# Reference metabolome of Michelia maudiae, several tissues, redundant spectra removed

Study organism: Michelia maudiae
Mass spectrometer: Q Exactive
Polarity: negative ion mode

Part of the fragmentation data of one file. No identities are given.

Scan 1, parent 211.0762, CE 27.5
[61.987, 5] | [70.914, 5] | [93.034, 14] | [117.034, 6] | [123.044, 11] | [169.065, 6] | [182.074, 5] | [183.082, 9] | [209.061, 12] | [211.076, 999]

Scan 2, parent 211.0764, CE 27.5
[93.034, 14] | [117.034, 7] | [123.044, 11] | [182.074, 7] | [183.081, 10] | [209.061, 11] | [211.076, 999]

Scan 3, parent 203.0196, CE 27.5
[59.013, 429] | [69.033, 742] | [71.013, 629] | [72.992, 186] | [75.008, 125] | [85.029, 128] | [87.008, 255] | [97.029, 817] | [99.008, 142] | [105.019, 120] | [115.003, 173] | [141.019, 221] | [158.082, 101] | [203.019, 999]

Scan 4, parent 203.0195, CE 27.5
[59.013, 382] | [69.033, 745] | [71.013, 595] | [72.992, 196] | [75.008, 149] | [85.028, 157] | [87.008, 198] | [95.013, 118] | [97.029, 926] | [99.008, 162] | [105.018, 95] | [115.003, 190] | [141.019, 294] | [203.020, 999]

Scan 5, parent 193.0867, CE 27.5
[59.013, 53] | [71.013, 83] | [73.028, 79] | [85.028, 93] | [87.008, 75] | [99.008, 75] | [101.023, 119] | [135.045, 223] | [161.045, 161] | [163.040, 999] | [164.043, 65] | [178.063, 719] | [179.067, 50] | [193.087, 103]

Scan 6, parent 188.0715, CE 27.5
[69.943, 15] | [96.008, 372] | [97.016, 140] | [145.065, 124] | [188.071, 999]

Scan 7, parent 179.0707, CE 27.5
[59.013, 95] | [71.013, 81] | [87.008, 98] | [89.023, 48] | [135.044, 44] | [161.045, 60] | [164.047, 999] | [165.051, 73] | [179.071, 118]

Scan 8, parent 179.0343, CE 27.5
[59.013, 133] | [71.013, 146] | [87.008, 141] | [89.023, 76] | [134.037, 53] | [135.045, 999] | [136.048, 72] | [161.045, 97] | [179.035, 210]

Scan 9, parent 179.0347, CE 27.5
[59.013, 82] | [71.013, 73] | [87.008, 80] | [107.049, 44] | [134.037, 216] | [135.045, 999] | [136.048, 77] | [161.045, 54] | [179.035, 131]

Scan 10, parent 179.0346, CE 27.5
[59.013, 135] | [71.013, 113] | [87.008, 78] | [89.023, 43] | [134.037, 55] | [135.044, 999] | [136.048, 69] | [161.045, 44] | [179.035, 169]

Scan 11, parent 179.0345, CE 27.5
[57.033, 60] | [59.013, 205] | [71.013, 196] | [85.028, 40] | [87.008, 150] | [89.023, 77] | [121.029, 42] | [134.037, 66] | [135.045, 999] | [136.048, 69] | [161.045, 83] | [179.035, 209]

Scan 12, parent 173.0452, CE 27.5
[71.013, 177] | [73.028, 481] | [81.034, 61] | [83.049, 198] | [85.028, 89] | [93.034, 999] | [99.008, 147] | [99.044, 134] | [111.008, 61] | [111.044, 354] | [137.024, 245] | [142.998, 64] | [155.034, 97] | [173.045, 136]

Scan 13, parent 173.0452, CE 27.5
[71.013, 142] | [73.028, 498] | [81.034, 65] | [83.049, 188] | [85.028, 120] | [93.034, 999] | [99.008, 146] | [99.044, 156] | [111.008, 115] | [111.044, 372] | [129.019, 62] | [137.024, 270] | [155.035, 115] | [173.045, 171]

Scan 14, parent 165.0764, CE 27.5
[59.013, 787] | [71.013, 999] | [73.028, 304] | [83.013, 73] | [85.028, 389] | [87.008, 73] | [89.023, 549] | [93.033, 81] | [101.023, 371] | [103.039, 125] | [115.039, 71] | [121.029, 135] | [147.066, 90] | [165.076, 358]

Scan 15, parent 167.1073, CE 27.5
[95.013, 6] | [108.021, 27] | [123.044, 23] | [152.011, 65] | [167.107, 999]

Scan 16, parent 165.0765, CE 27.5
[59.013, 917] | [71.013, 999] | [72.992, 100] | [73.028, 335] | [75.008, 663] | [85.028, 384] | [87.008, 686] | [89.023, 568] | [101.023, 385] | [103.039, 126] | [105.018, 554] | [121.029, 158] | [147.029, 114] | [165.076, 378]

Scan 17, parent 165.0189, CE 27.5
[59.013, 212] | [71.013, 314] | [73.028, 78] | [85.028, 124] | [89.023, 191] | [93.034, 49] | [101.023, 122] | [121.029, 999] | [122.032, 61] | [137.024, 71] | [150.032, 48] | [165.019, 138]

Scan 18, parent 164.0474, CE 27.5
[59.013, 113] | [71.013, 136] | [73.028, 48] | [85.028, 53] | [89.023, 78] | [93.034, 53] | [101.024, 55] | [107.049, 61] | [119.049, 46] | [120.053, 65] | [121.029, 252] | [137.024, 231] | [137.035, 54] | [164.047, 999]

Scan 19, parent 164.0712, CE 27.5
[59.013, 49] | [71.013, 60] | [72.008, 410] | [121.029, 78] | [147.045, 999] | [148.048, 75] | [164.071, 534]

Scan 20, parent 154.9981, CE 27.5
[55.018, 905] | [71.013, 150] | [81.034, 64] | [83.013, 529] | [83.049, 168] | [93.034, 999] | [94.037, 58] | [111.008, 74] | [111.044, 268] | [114.055, 728] | [127.003, 248] | [137.024, 100] | [140.011, 151] | [154.998, 798]

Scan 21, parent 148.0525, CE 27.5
[65.013, 31] | [69.915, 33] | [71.013, 56] | [73.028, 31] | [87.008, 26] | [89.023, 176] | [91.054, 24] | [93.034, 31] | [105.034, 25] | [106.040, 41] | [119.049, 37] | [121.029, 270] | [131.034, 28] | [148.052, 999]

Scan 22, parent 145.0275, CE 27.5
[58.076, 91] | [101.979, 66] | [117.034, 999] | [145.029, 698]

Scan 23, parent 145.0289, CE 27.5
[117.034, 999] | [118.037, 80] | [145.029, 604]

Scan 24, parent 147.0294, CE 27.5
[52.938, 42] | [59.013, 375] | [65.013, 57] | [70.029, 49] | [71.013, 999] | [72.992, 104] | [75.008, 141] | [85.028, 57] | [99.008, 307] | [120.019, 48] | [120.045, 57] | [147.030, 101]

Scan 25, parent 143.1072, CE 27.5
[57.033, 47] | [59.013, 81] | [61.987, 156] | [69.033, 51] | [71.013, 273] | [71.049, 52] | [81.034, 69] | [85.029, 205] | [87.008, 82] | [87.044, 57] | [97.029, 53] | [99.044, 55] | [125.024, 81] | [143.107, 999]

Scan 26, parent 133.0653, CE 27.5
[65.013, 193] | [65.997, 64] | [71.013, 231] | [72.992, 86] | [87.044, 42] | [91.029, 102] | [92.013, 40] | [92.024, 71] | [106.040, 163] | [107.024, 147] | [115.003, 268] | [123.045, 39] | [131.050, 47] | [133.065, 999]

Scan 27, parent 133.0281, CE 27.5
[57.034, 55] | [71.013, 668] | [72.992, 252] | [75.007, 58] | [87.008, 55] | [87.044, 107] | [89.023, 93] | [115.003, 999] | [133.029, 222]

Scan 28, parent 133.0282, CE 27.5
[57.033, 57] | [59.013, 54] | [71.013, 862] | [72.992, 277] | [75.008, 53] | [87.008, 78] | [87.044, 127] | [89.023, 116] | [107.035, 84] | [115.003, 999] | [116.007, 58] | [133.029, 280]

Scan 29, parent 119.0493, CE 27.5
[59.013, 32] | [60.918, 6] | [71.013, 21] | [73.028, 7] | [93.033, 20] | [101.923, 8] | [119.049, 999]

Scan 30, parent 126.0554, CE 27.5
[65.997, 73] | [71.013, 999] | [83.024, 84] | [85.028, 48] | [85.040, 96] | [126.055, 133]

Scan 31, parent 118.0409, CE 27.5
[59.013, 445] | [69.052, 91] | [71.013, 299] | [72.992, 164] | [74.032, 268] | [93.034, 128] | [100.925, 999] | [101.923, 244] | [118.038, 390]

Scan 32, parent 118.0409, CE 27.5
[71.202, 615] | [73.029, 422] | [91.595, 461] | [100.925, 999]

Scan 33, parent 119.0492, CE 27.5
[50.002, 31] | [59.013, 36] | [64.965, 17] | [65.013, 52] | [65.997, 62] | [71.013, 27] | [87.106, 19] | [91.029, 29] | [92.013, 45] | [93.008, 22] | [101.039, 348] | [102.042, 31] | [117.034, 216] | [119.049, 999]

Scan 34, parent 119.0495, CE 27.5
[91.054, 7] | [93.034, 26] | [119.049, 999]

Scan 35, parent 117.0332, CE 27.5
[71.013, 24] | [73.028, 420] | [99.008, 39] | [99.925, 579] | [100.925, 59] | [117.034, 999]

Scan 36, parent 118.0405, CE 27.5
[55.951, 69] | [59.013, 543] | [71.013, 433] | [72.992, 144] | [73.028, 214] | [74.032, 335] | [93.034, 150] | [100.925, 999] | [101.923, 156] | [118.037, 69] | [118.040, 69]

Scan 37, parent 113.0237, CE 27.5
[55.018, 136] | [57.033, 271] | [84.021, 182] | [85.028, 999] | [86.032, 42] | [95.013, 49] | [113.024, 139]

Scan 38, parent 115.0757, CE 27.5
[59.013, 25] | [71.013, 33] | [71.049, 44] | [73.040, 53] | [74.023, 8] | [89.013, 22] | [97.930, 39] | [115.076, 999]

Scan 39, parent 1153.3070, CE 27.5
[149.060, 651] | [243.030, 94] | [255.030, 224] | [271.025, 516] | [272.031, 46] | [300.028, 920] | [301.033, 81] | [311.114, 82] | [353.125, 45] | [609.147, 83] | [755.184, 999] | [756.187, 128]

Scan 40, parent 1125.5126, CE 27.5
[101.023, 43] | [132.021, 60] | [133.029, 522] | [135.044, 207] | [161.024, 894] | [179.035, 80] | [285.041, 187] | [357.265, 97] | [963.484, 43] | [1125.515, 999]

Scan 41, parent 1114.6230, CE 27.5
[78.958, 382] | [96.969, 65] | [152.995, 530] | [223.001, 69] | [241.012, 149] | [279.233, 414] | [315.049, 55] | [595.290, 999] | [596.294, 94]

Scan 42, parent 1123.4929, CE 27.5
[78.958, 532] | [96.969, 41] | [152.995, 557] | [171.006, 144] | [245.043, 702] | [253.218, 339] | [481.258, 999] | [482.261, 61] | [1123.493, 253]

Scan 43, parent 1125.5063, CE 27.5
[78.958, 167] | [152.995, 237] | [245.043, 96] | [255.233, 999] | [256.237, 53] | [481.258, 89] | [482.261, 42] | [483.274, 661] | [484.277, 44] | [1125.505, 175]

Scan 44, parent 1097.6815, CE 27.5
[78.958, 60] | [279.233, 999] | [280.237, 64] | [504.311, 777] | [505.314, 61] | [578.348, 45]

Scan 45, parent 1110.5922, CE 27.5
[78.958, 347] | [96.969, 59] | [152.995, 511] | [223.001, 70] | [241.012, 147] | [277.218, 307] | [315.049, 59] | [593.274, 999] | [594.277, 84]

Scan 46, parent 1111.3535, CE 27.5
[133.029, 278] | [135.044, 104] | [161.024, 719] | [179.035, 41] | [477.162, 41] | [623.220, 71] | [785.252, 999] | [786.255, 138]

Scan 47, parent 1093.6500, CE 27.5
[78.958, 68] | [277.218, 967] | [278.221, 58] | [502.295, 999] | [503.298, 84] | [576.332, 53]

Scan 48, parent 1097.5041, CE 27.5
[83.013, 100] | [85.028, 95] | [89.023, 79] | [101.023, 323] | [113.024, 192] | [119.034, 49] | [143.034, 42] | [149.045, 55] | [161.045, 134] | [221.067, 42] | [477.235, 223] | [639.288, 999] | [640.291, 81]

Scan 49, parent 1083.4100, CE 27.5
[89.023, 33] | [101.023, 65] | [132.021, 41] | [133.029, 390] | [135.045, 104] | [161.024, 636] | [161.046, 32] | [179.035, 61] | [221.067, 48] | [299.166, 48] | [433.203, 52] | [783.238, 32] | [921.378, 75] | [1083.411, 999]

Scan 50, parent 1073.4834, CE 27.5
[85.028, 43] | [101.023, 75] | [145.029, 84] | [465.271, 999] | [466.274, 63] | [607.204, 97]

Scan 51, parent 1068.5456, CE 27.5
[78.958, 364] | [96.969, 56] | [152.995, 462] | [223.001, 61] | [241.012, 128] | [277.218, 283] | [315.049, 54] | [593.274, 999] | [594.279, 107]

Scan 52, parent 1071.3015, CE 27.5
[125.024, 78] | [133.029, 300] | [135.045, 212] | [161.024, 554] | [175.040, 99] | [179.035, 113] | [243.030, 89] | [259.062, 130] | [271.025, 72] | [287.057, 75] | [909.269, 445] | [910.273, 69] | [919.254, 78] | [1071.301, 999]

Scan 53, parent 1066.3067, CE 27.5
[133.029, 125] | [135.044, 165] | [150.032, 117] | [161.024, 354] | [179.035, 160] | [203.035, 87] | [506.153, 109] | [621.185, 50] | [668.185, 999] | [669.188, 104]

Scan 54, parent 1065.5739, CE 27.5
[78.958, 570] | [96.969, 61] | [152.995, 999] | [171.006, 43] | [433.237, 470] | [434.240, 40]

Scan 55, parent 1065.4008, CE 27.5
[137.024, 322] | [149.024, 178] | [150.032, 502] | [165.019, 999] | [165.055, 449] | [166.027, 230] | [179.035, 197] | [180.042, 538] | [181.050, 375] | [195.066, 895] | [225.077, 647] | [417.156, 193] | [565.210, 205] | [595.219, 155]

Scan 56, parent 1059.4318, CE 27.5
[85.028, 43] | [101.023, 83] | [243.030, 41] | [271.025, 45] | [299.020, 78] | [314.044, 106] | [465.271, 999] | [466.275, 80] | [593.152, 97]

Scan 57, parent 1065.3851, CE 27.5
[117.034, 262] | [119.049, 89] | [135.045, 88] | [145.029, 756] | [149.060, 51] | [163.040, 61] | [315.109, 47] | [443.157, 51] | [461.168, 120] | [607.205, 999] | [608.208, 123]

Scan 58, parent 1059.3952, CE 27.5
[133.029, 322] | [135.044, 123] | [161.024, 836] | [315.109, 54] | [461.167, 54] | [623.199, 999] | [624.202, 105]

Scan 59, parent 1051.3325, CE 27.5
[93.034, 100] | [101.023, 86] | [132.021, 55] | [133.029, 576] | [135.044, 215] | [143.034, 57] | [147.045, 129] | [161.024, 999] | [175.040, 151] | [179.035, 97] | [205.072, 61] | [269.083, 96] | [757.237, 102] | [1051.333, 811]

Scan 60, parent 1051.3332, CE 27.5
[93.034, 81] | [101.023, 72] | [133.029, 545] | [135.044, 237] | [147.045, 112] | [161.024, 999] | [175.040, 139] | [179.035, 110] | [251.072, 67] | [254.059, 108] | [269.082, 173] | [739.227, 77] | [757.236, 105] | [1051.333, 854]

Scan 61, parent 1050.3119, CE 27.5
[117.034, 46] | [119.049, 136] | [145.029, 161] | [150.032, 160] | [163.039, 201] | [187.040, 97] | [506.152, 72] | [652.190, 999] | [653.193, 118]

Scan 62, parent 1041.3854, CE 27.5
[133.029, 274] | [135.045, 109] | [161.024, 902] | [315.109, 57] | [461.168, 86] | [623.200, 999] | [624.204, 120]

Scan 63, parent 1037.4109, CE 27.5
[149.060, 999] | [353.125, 139] | [639.288, 76]

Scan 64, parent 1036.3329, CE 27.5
[101.023, 57] | [133.029, 428] | [135.044, 150] | [161.024, 990] | [164.071, 52] | [179.035, 53] | [477.162, 41] | [623.220, 76] | [785.252, 999] | [786.255, 144]

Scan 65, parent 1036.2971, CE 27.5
[133.029, 387] | [135.045, 374] | [149.024, 92] | [150.032, 222] | [161.024, 668] | [179.035, 242] | [190.027, 147] | [203.035, 111] | [205.051, 156] | [223.061, 85] | [427.126, 73] | [830.237, 79] | [989.295, 105] | [1036.296, 999]

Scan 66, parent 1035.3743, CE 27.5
[85.028, 58] | [89.023, 100] | [101.023, 128] | [113.024, 70] | [133.029, 599] | [135.044, 269] | [161.024, 999] | [221.067, 74] | [461.168, 79] | [477.163, 122] | [623.220, 207] | [873.342, 666] | [874.345, 91] | [1035.374, 790]

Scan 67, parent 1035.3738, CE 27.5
[89.023, 131] | [101.023, 180] | [113.024, 80] | [133.029, 622] | [135.044, 325] | [161.024, 999] | [221.067, 96] | [461.168, 95] | [477.163, 143] | [593.131, 105] | [623.220, 232] | [873.342, 888] | [874.345, 148] | [1035.374, 756]

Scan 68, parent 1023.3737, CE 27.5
[227.035, 228] | [255.030, 451] | [256.036, 48] | [284.033, 755] | [285.039, 117] | [563.142, 999] | [564.145, 109]

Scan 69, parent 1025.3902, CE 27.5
[71.013, 40] | [117.034, 283] | [135.045, 115] | [145.029, 888] | [315.109, 72] | [461.168, 102] | [607.205, 999] | [608.208, 107]

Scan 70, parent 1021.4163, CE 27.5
[71.013, 65] | [73.028, 40] | [101.023, 52] | [148.052, 999] | [161.045, 59] | [163.076, 870] | [447.224, 63] | [609.278, 321]

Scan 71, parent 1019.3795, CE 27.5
[71.013, 95] | [89.023, 84] | [101.023, 88] | [113.024, 61] | [132.021, 48] | [133.029, 560] | [135.044, 159] | [161.024, 999] | [162.027, 43] | [179.035, 54] | [187.113, 44] | [857.347, 557] | [858.350, 104] | [1019.379, 485]

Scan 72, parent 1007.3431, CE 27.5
[71.013, 97] | [89.023, 51] | [101.023, 81] | [113.024, 44] | [133.029, 513] | [135.044, 231] | [161.024, 999] | [179.035, 66] | [477.162, 54] | [623.220, 118] | [785.252, 64] | [845.310, 206] | [963.353, 144] | [1007.343, 239]

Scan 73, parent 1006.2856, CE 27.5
[133.029, 448] | [134.037, 157] | [135.045, 423] | [149.060, 247] | [150.032, 249] | [160.016, 161] | [161.024, 824] | [175.040, 299] | [179.035, 296] | [193.051, 122] | [203.035, 131] | [397.115, 112] | [959.284, 112] | [1006.286, 999]

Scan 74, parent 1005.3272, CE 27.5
[117.034, 59] | [145.029, 236] | [149.060, 999] | [311.114, 126] | [353.125, 87] | [607.205, 349] | [608.209, 44]

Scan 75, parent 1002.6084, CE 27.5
[78.958, 261] | [152.995, 380] | [171.006, 110] | [245.043, 488] | [253.218, 200] | [481.258, 999] | [482.262, 85]

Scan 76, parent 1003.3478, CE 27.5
[133.029, 336] | [135.044, 136] | [148.052, 94] | [161.024, 999] | [163.076, 85] | [591.210, 887] | [592.213, 114]

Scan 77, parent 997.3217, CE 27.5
[243.030, 65] | [255.030, 190] | [271.025, 436] | [300.028, 812] | [301.033, 72] | [579.137, 999] | [580.140, 119]

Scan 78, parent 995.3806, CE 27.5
[133.029, 326] | [135.045, 147] | [161.024, 935] | [162.027, 40] | [461.168, 41] | [623.199, 999] | [624.203, 135]

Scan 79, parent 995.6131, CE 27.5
[78.958, 199] | [279.233, 999] | [280.237, 66] | [476.279, 700] | [477.283, 64]

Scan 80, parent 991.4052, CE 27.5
[71.013, 43] | [133.065, 999] | [134.068, 46] | [337.130, 44] | [609.278, 193]

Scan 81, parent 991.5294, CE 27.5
[117.034, 89] | [119.049, 504] | [145.029, 505] | [163.040, 56] | [315.161, 999] | [316.164, 86]

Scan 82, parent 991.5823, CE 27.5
[78.958, 78] | [277.218, 999] | [278.221, 72] | [474.264, 663] | [475.267, 63]

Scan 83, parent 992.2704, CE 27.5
[71.013, 77] | [133.029, 346] | [135.044, 338] | [150.032, 182] | [161.024, 999] | [179.035, 330] | [203.035, 143] | [281.067, 86] | [383.099, 159] | [783.237, 80] | [811.233, 114] | [830.238, 172] | [945.270, 121] | [992.270, 503]

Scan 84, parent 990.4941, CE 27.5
[71.013, 215] | [89.023, 172] | [97.028, 107] | [101.023, 152] | [109.065, 322] | [163.112, 174] | [207.103, 999] | [225.113, 455] | [277.218, 539] | [397.136, 437] | [415.147, 161] | [623.259, 135] | [883.472, 753] | [884.476, 185]

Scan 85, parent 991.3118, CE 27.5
[71.013, 50] | [101.023, 41] | [132.021, 43] | [133.029, 541] | [135.044, 169] | [161.024, 999] | [175.003, 41] | [179.035, 54] | [190.027, 116] | [191.035, 43] | [205.051, 90] | [785.252, 72] | [829.279, 83] | [991.311, 467]

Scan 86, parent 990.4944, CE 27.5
[71.013, 273] | [89.023, 183] | [97.029, 128] | [101.023, 200] | [109.065, 298] | [113.024, 109] | [163.112, 197] | [207.103, 999] | [225.113, 373] | [277.218, 730] | [397.136, 578] | [415.146, 138] | [883.472, 791] | [884.476, 180]

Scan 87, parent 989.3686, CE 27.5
[71.013, 57] | [101.023, 45] | [133.029, 505] | [135.044, 180] | [161.024, 999] | [179.035, 65] | [623.220, 55] | [785.253, 149] | [989.368, 390]

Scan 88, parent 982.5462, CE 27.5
[78.958, 167] | [152.995, 160] | [277.218, 999] | [278.221, 78] | [476.281, 44] | [505.259, 952] | [506.262, 103]

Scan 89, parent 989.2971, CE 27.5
[71.013, 42] | [133.029, 655] | [135.044, 155] | [161.024, 999] | [179.035, 57] | [283.062, 76] | [298.084, 46] | [311.093, 57] | [313.109, 85] | [827.262, 120] | [989.295, 602]

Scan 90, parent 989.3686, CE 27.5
[71.013, 57] | [101.023, 45] | [133.029, 505] | [135.044, 180] | [161.024, 999] | [179.035, 65] | [623.220, 55] | [785.253, 149] | [989.368, 390]

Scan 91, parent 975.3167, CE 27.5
[133.029, 514] | [135.045, 123] | [149.024, 59] | [161.024, 999] | [162.027, 41] | [175.003, 46] | [179.035, 47] | [190.027, 124] | [205.051, 95] | [769.259, 52] | [813.284, 55] | [975.316, 353]
